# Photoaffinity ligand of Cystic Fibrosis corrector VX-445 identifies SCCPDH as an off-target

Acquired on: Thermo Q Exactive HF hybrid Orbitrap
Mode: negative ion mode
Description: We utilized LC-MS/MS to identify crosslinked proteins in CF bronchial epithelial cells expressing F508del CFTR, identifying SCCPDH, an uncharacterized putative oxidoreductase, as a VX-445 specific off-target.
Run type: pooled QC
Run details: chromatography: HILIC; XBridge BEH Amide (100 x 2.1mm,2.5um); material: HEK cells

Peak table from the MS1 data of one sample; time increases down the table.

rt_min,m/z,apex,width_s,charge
14.73,146.965,4.5e4,15,-
14.73,178.977,4.3e4,7,-
14.74,134.047,4.1e4,23,-
14.75,78.959,1.3e5,11,-
14.76,106.041,7.2e4,6,-
14.77,160.842,3.3e4,2,-
14.79,109.040,3.9e4,7,1
14.79,121.040,3.0e4,5,-
14.80,89.025,1.1e5,2,-
14.80,146.938,8.3e4,5,1
14.80,95.025,3.6e4,20,-
14.81,191.019,1.2e5,3,-
14.81,180.973,1.2e5,1,-
14.83,190.928,1.2e5,3,1
14.83,78.959,1.2e5,1,-
14.83,191.019,1.2e5,2,-
14.85,107.025,4.9e4,2,-
14.85,104.025,4.5e4,20,-
14.86,89.024,1.1e5,4,-
14.86,146.938,8.1e4,4,-
14.86,180.973,1.1e5,3,-
14.87,78.959,1.2e5,4,-
14.87,146.965,4.9e4,7,-
14.88,112.985,2.3e5,9,-
14.88,190.928,1.3e5,21,-
14.89,106.041,6.4e4,4,-
14.90,180.973,1.1e5,2,-
14.91,146.961,2.5e4,96,-
14.92,146.938,8.2e4,2,-
14.93,89.024,1.1e5,9,-
14.93,106.041,8.0e4,6,-
14.93,95.025,3.3e4,7,-
14.94,180.973,1.1e5,3,-
14.94,146.965,4.6e4,2,-
14.96,107.025,5.4e4,9,-
14.97,90.010,5.7e4,21,-
14.98,78.959,1.2e5,7,-
14.98,104.025,4.2e4,9,-
14.99,134.047,3.8e4,64,-
15.01,109.040,4.2e4,8,-
15.03,112.985,2.3e5,3,-
15.03,78.959,1.1e5,2,-
15.03,146.965,4.8e4,2,-
15.03,160.841,4.0e4,18,-
15.04,132.867,2.3e5,15,-
15.06,106.041,8.0e4,12,-
15.07,116.025,2.5e4,4,-
15.07,180.973,1.2e5,10,-
15.08,146.938,8.2e4,10,-
15.09,112.985,2.3e5,3,-
15.09,132.867,2.2e5,1,-
15.09,146.965,5.0e4,3,-
15.09,116.025,2.5e4,12,-
15.11,112.985,2.3e5,1,-
15.11,104.025,4.3e4,13,-
15.12,107.025,5.5e4,7,-
15.13,78.959,1.1e5,3,-
15.13,90.010,5.7e4,1,-
15.16,191.019,1.1e5,1,-
15.16,89.025,1.0e5,1,-
15.16,112.985,2.2e5,6,-
15.16,90.010,5.6e4,5,-
15.16,206.972,3.9e4,106,-
15.17,191.019,1.0e5,1,-
15.21,162.839,4.5e4,73,-
15.21,154.974,3.0e4,80,-
15.21,146.965,5.1e4,8,-
15.23,78.959,1.2e5,7,-
15.23,178.977,4.7e4,13,-
15.24,160.842,3.8e4,2,-
15.26,146.965,5.5e4,2,-
15.28,90.010,5.7e4,4,-
15.28,95.025,3.7e4,41,-
15.28,91.030,3.3e4,81,-
15.29,190.928,1.4e5,8,-
15.29,89.024,1.1e5,17,-
15.29,146.938,8.5e4,10,-
15.29,162.838,4.2e4,3,-
15.29,180.973,1.2e5,16,-
15.29,78.959,1.1e5,6,-
15.29,106.041,7.3e4,4,-
15.35,107.025,5.5e4,15,-
15.35,162.839,4.3e4,4,-
15.35,109.040,4.2e4,20,-
15.36,190.928,1.2e5,1,-
15.39,132.867,2.2e5,2,-
15.39,112.985,2.2e5,2,-
15.39,146.965,5.4e4,8,-
15.40,107.025,4.8e4,1,-
15.41,180.973,1.2e5,1,-
15.42,146.965,5.3e4,2,-
15.42,104.025,4.4e4,12,-
15.44,78.959,1.1e5,6,-
15.44,106.041,6.5e4,9,-
15.46,190.928,1.2e5,6,-
15.47,89.024,1.1e5,2,-
15.47,107.025,5.7e4,18,-
15.47,146.965,5.3e4,3,-
15.47,160.842,4.4e4,2,-
15.49,180.973,1.2e5,7,-
15.49,109.040,4.4e4,7,-
15.51,106.040,6.9e4,2,-
15.52,146.965,5.8e4,5,-
15.55,104.025,4.8e4,25,-
15.55,94.005,2.5e4,92,-
15.55,78.959,1.1e5,7,-
15.57,109.040,4.5e4,4,-
15.57,106.041,7.4e4,6,-
15.59,191.019,9.0e4,3,-
15.59,89.024,1.1e5,2,-
15.59,90.010,6.1e4,11,-
15.60,180.973,1.2e5,3,-
15.60,106.041,6.9e4,4,-
15.61,191.019,9.3e4,14,-
15.61,89.024,1.0e5,3,-
15.64,146.965,5.6e4,2,-
15.64,190.928,1.2e5,1,-
15.64,152.978,3.1e4,112,-
15.66,180.973,1.2e5,2,-
15.66,206.972,3.6e4,7,-
15.67,78.959,1.1e5,4,-
15.70,106.041,6.8e4,4,-
15.71,190.928,1.2e5,5,-
15.71,90.010,5.6e4,5,-
15.71,162.839,5.0e4,20,-
15.71,89.024,1.0e5,4,-
15.72,206.972,3.9e4,8,-
15.73,106.041,8.6e4,2,-
15.74,121.040,3.5e4,60,-
15.74,78.959,1.0e5,2,-
15.75,180.973,1.3e5,6,-
15.76,107.025,5.4e4,6,1
15.76,90.010,5.2e4,3,-
15.76,178.977,4.8e4,25,-
15.76,109.040,4.2e4,22,-
15.76,190.928,1.3e5,5,-
15.76,146.938,8.4e4,25,-
15.78,180.973,1.1e5,2,-
15.79,90.010,5.1e4,1,-
15.79,89.024,1.0e5,4,-
15.79,78.959,9.7e4,2,-
15.80,112.985,2.3e5,4,-
15.80,95.025,3.5e4,6,-
15.82,90.010,5.5e4,2,-
15.83,78.959,1.0e5,6,-
15.83,121.040,3.1e4,3,-
15.84,180.973,1.2e5,2,-
15.84,191.019,7.8e4,16,-
15.84,146.965,6.1e4,4,-
15.84,107.025,5.4e4,5,-
15.85,95.025,3.5e4,12,-
15.86,174.956,2.3e5,24,-
15.86,190.928,1.3e5,5,-
15.87,78.959,1.1e5,6,-
15.89,146.965,5.7e4,5,-
15.91,190.928,1.1e5,1,1
15.92,180.973,1.2e5,10,-
15.92,206.972,4.3e4,13,-
15.94,112.985,2.3e5,3,-
15.95,178.977,4.9e4,13,-
15.96,162.839,5.3e4,9,-
15.96,152.978,3.2e4,19,-
15.97,89.024,1.1e5,10,-
15.98,112.985,2.2e5,2,-
15.98,154.974,3.1e4,176,-
16.01,190.928,1.3e5,4,-
16.01,104.025,4.4e4,9,-
16.02,90.010,5.6e4,16,-
16.03,180.973,1.1e5,2,-
16.06,146.965,5.8e4,5,-
16.06,78.959,1.0e5,11,-
16.08,174.956,2.2e5,5,-
16.08,180.973,1.2e5,1,-
16.08,107.025,5.2e4,6,-
16.11,180.973,1.2e5,3,-
16.12,146.965,6.4e4,3,-
16.12,107.025,5.7e4,7,-
16.12,104.025,4.4e4,7,-
16.12,121.040,3.6e4,34,-
16.16,174.956,2.1e5,2,-
16.17,89.024,1.1e5,11,-
16.17,146.965,6.0e4,3,-
16.17,116.025,2.5e4,33,-
16.18,190.928,1.3e5,11,-
16.19,93.009,2.3e4,40,-
16.19,191.019,7.4e4,9,-
16.21,180.973,1.1e5,2,-
16.21,106.041,6.8e4,3,-
16.21,134.047,3.6e4,18,-
16.22,174.956,2.2e5,3,-
16.22,146.965,6.1e4,2,-
16.22,95.025,3.7e4,14,-
16.23,91.030,3.0e4,6,-
16.23,104.025,4.3e4,4,-
16.25,191.019,6.3e4,1,-
16.27,146.965,5.9e4,4,-
16.27,180.973,1.2e5,5,-
16.28,107.025,5.7e4,7,-
16.28,178.977,5.0e4,32,-
16.29,190.928,1.3e5,5,-
16.29,78.959,1.0e5,10,-
16.31,90.010,5.4e4,5,-
16.32,90.010,5.7e4,5,-
16.32,190.928,1.2e5,4,-
16.33,89.024,1.0e5,11,-
16.34,107.025,5.5e4,11,-
16.34,109.040,4.2e4,22,-
16.34,91.030,3.2e4,24,-
16.34,106.041,7.3e4,12,-
16.36,180.973,1.2e5,4,-
16.40,190.928,1.2e5,2,-
16.41,109.040,4.2e4,3,-
16.42,206.972,4.1e4,44,-
16.43,89.024,1.0e5,3,-
16.45,146.965,6.4e4,11,-
16.45,109.040,3.8e4,3,-
16.45,91.030,2.9e4,3,-
16.45,116.025,2.7e4,49,-
16.45,152.978,3.1e4,44,-
16.46,95.025,3.3e4,3,-
16.47,180.973,1.2e5,9,-
16.47,90.009,5.2e4,3,1
16.47,132.867,2.3e5,10,-
16.47,93.009,2.4e4,10,-
16.48,146.965,6.0e4,3,-
16.49,106.040,6.4e4,2,-
16.50,190.928,1.2e5,6,-
16.50,89.024,9.7e4,6,-
16.51,107.025,5.3e4,8,-
16.51,146.965,5.8e4,1,-
16.53,146.938,8.8e4,22,-
16.53,146.965,5.9e4,3,-
16.54,174.956,2.2e5,5,-
16.56,78.959,9.4e4,2,-
16.56,106.041,6.1e4,5,-
16.57,104.025,4.6e4,10,-
16.58,190.928,1.2e5,4,-
16.58,146.965,6.8e4,1,-
16.59,89.024,9.9e4,1,-
16.59,93.009,2.3e4,49,-
16.60,191.019,6.5e4,16,-
16.60,146.965,6.8e4,1,-
16.60,95.025,4.0e4,12,-
16.60,134.046,3.3e4,32,-
16.61,180.973,1.3e5,5,-
16.61,178.977,5.0e4,3,-
16.61,121.040,3.4e4,17,-
16.62,162.839,5.6e4,2,-
16.62,109.040,4.2e4,12,-
16.62,106.041,6.5e4,4,-
16.63,106.040,7.2e4,3,-
16.63,160.842,5.3e4,2,-
16.64,78.959,9.5e4,5,-
16.64,107.025,5.5e4,6,-
16.66,190.928,1.3e5,7,-
16.66,95.025,3.6e4,4,-
16.67,89.024,9.9e4,6,-
16.68,146.965,6.6e4,5,-
16.69,174.956,2.1e5,7,-
16.69,90.010,5.8e4,7,-
16.69,180.973,1.2e5,4,-
16.69,178.977,4.6e4,2,-
16.70,106.041,7.7e4,7,1
16.70,146.965,6.2e4,1,-
16.70,91.030,3.0e4,8,-
16.71,107.025,5.2e4,3,-
16.72,146.965,6.1e4,1,-
16.72,112.985,2.3e5,6,-
16.73,190.928,1.3e5,3,-
16.73,78.959,9.3e4,3,-
16.73,187.861,2.5e4,111,-
16.74,89.024,1.1e5,4,-
16.74,90.010,5.6e4,8,-
16.74,104.025,4.4e4,8,1
16.74,109.040,4.1e4,7,-
16.74,121.040,3.3e4,2,-
16.75,146.965,6.4e4,2,-
16.75,107.025,5.2e4,2,-
16.76,178.977,4.7e4,6,-
16.77,191.019,5.8e4,6,-
16.78,190.928,1.3e5,3,-
16.78,106.041,8.1e4,4,1
16.78,146.965,5.7e4,2,-
16.78,132.867,2.2e5,2,-
16.78,121.040,3.5e4,3,1
16.79,112.985,2.3e5,3,-
16.79,146.965,6.0e4,1,-
16.82,206.972,3.9e4,5,-
16.83,160.841,6.1e4,11,-
16.84,104.025,4.5e4,8,-
16.84,178.977,5.1e4,15,-
16.85,132.867,2.3e5,5,-
16.85,134.047,3.2e4,11,-
16.86,107.025,5.6e4,5,-
16.86,89.024,9.6e4,2,-
16.87,191.019,6.0e4,90,-
16.87,90.010,4.8e4,2,-
16.88,174.956,2.1e5,8,-
16.88,180.973,1.2e5,12,-
16.88,78.959,9.4e4,4,-
16.88,146.938,8.1e4,11,-
16.89,109.040,4.5e4,13,-
16.89,83.025,3.3e4,279,-
16.90,146.965,6.6e4,5,-
16.90,107.025,5.3e4,1,-
16.92,107.025,4.9e4,2,-
16.93,78.959,9.4e4,2,-
16.93,190.928,1.3e5,8,-
16.95,146.965,6.5e4,8,-
16.95,206.972,4.0e4,34,-
16.96,174.956,2.1e5,2,-
16.96,180.973,1.1e5,1,-
16.97,106.041,8.6e4,12,-
16.97,132.867,2.3e5,7,-
17.00,107.025,5.7e4,6,-
17.00,121.040,3.5e4,17,-
17.00,152.978,3.0e4,11,-
17.00,190.928,1.2e5,15,-
17.04,78.959,9.4e4,7,-
17.04,174.956,2.1e5,14,-
17.04,146.938,8.5e4,12,-
17.04,104.025,4.5e4,9,-
17.04,95.025,3.7e4,21,-
17.06,132.867,2.1e5,1,-
17.07,180.973,1.2e5,6,-
17.07,146.965,6.5e4,2,-
17.07,94.005,2.4e4,84,-
17.07,160.842,5.0e4,1,-
17.10,104.025,4.6e4,7,-
17.10,109.040,3.9e4,3,1
17.11,162.838,6.3e4,42,-
17.11,146.965,6.2e4,3,-
17.11,178.977,4.8e4,12,-
17.12,107.025,5.4e4,3,-
17.14,121.040,3.5e4,9,-
17.14,89.024,9.9e4,9,-
17.15,90.010,5.9e4,7,-
17.15,146.938,8.5e4,11,-
17.18,107.025,5.4e4,4,-
17.18,106.041,8.3e4,8,-
17.19,180.973,1.2e5,8,-
17.19,146.965,6.7e4,1,-
17.21,109.040,4.4e4,17,-
17.21,190.928,1.2e5,3,-
17.22,116.025,2.7e4,39,-
17.23,152.978,3.1e4,70,-
17.23,95.025,3.7e4,8,-
17.24,89.024,1.0e5,6,-
17.24,107.025,5.5e4,4,-
17.26,180.973,1.1e5,4,-
17.26,132.867,2.2e5,3,-
17.26,104.025,4.7e4,3,-
17.28,190.928,1.3e5,1,-
17.29,78.959,9.4e4,3,-
17.29,146.965,7.1e4,6,-
17.30,178.977,4.6e4,13,-
17.30,95.025,3.5e4,3,-
17.30,174.955,2.1e5,2,-
17.30,180.973,1.2e5,2,-
17.33,180.973,1.1e5,1,1
17.34,190.928,1.2e5,4,-
17.34,95.025,3.4e4,2,-
17.35,174.955,2.0e5,2,-
17.35,106.041,7.4e4,6,-
17.35,89.024,1.0e5,5,-
17.37,190.928,1.2e5,2,-
17.37,78.959,9.3e4,4,-
17.40,174.956,2.0e5,4,-
17.40,109.040,4.4e4,11,-
17.40,104.025,4.7e4,16,-
17.41,89.024,9.8e4,7,-
17.41,174.956,2.0e5,1,-
17.42,90.010,5.9e4,11,-
17.43,93.009,2.5e4,37,-
17.44,146.938,8.3e4,12,-
17.45,174.956,2.0e5,19,-
17.45,162.839,6.6e4,9,-
17.46,78.959,8.2e4,3,-
17.46,146.965,6.7e4,6,-
17.46,180.973,1.1e5,12,-
17.47,162.839,6.0e4,2,-
17.48,132.867,2.2e5,3,-
17.48,190.928,1.2e5,7,-
17.48,89.024,9.1e4,1,-
17.49,106.041,9.1e4,4,-
17.49,178.977,4.4e4,70,-
17.49,206.972,3.9e4,60,-
17.51,89.024,9.5e4,5,-
17.51,91.030,3.3e4,64,-
17.51,107.025,5.7e4,6,-
17.52,160.842,5.8e4,2,-
17.52,78.959,9.3e4,8,-
17.52,146.965,7.7e4,8,-
17.54,146.938,8.0e4,4,1
17.55,132.867,2.3e5,5,-
17.55,190.928,1.3e5,8,-
17.57,187.861,2.9e4,53,-
17.58,162.839,6.2e4,6,-
17.58,134.047,3.4e4,62,-
17.59,89.024,1.0e5,4,-
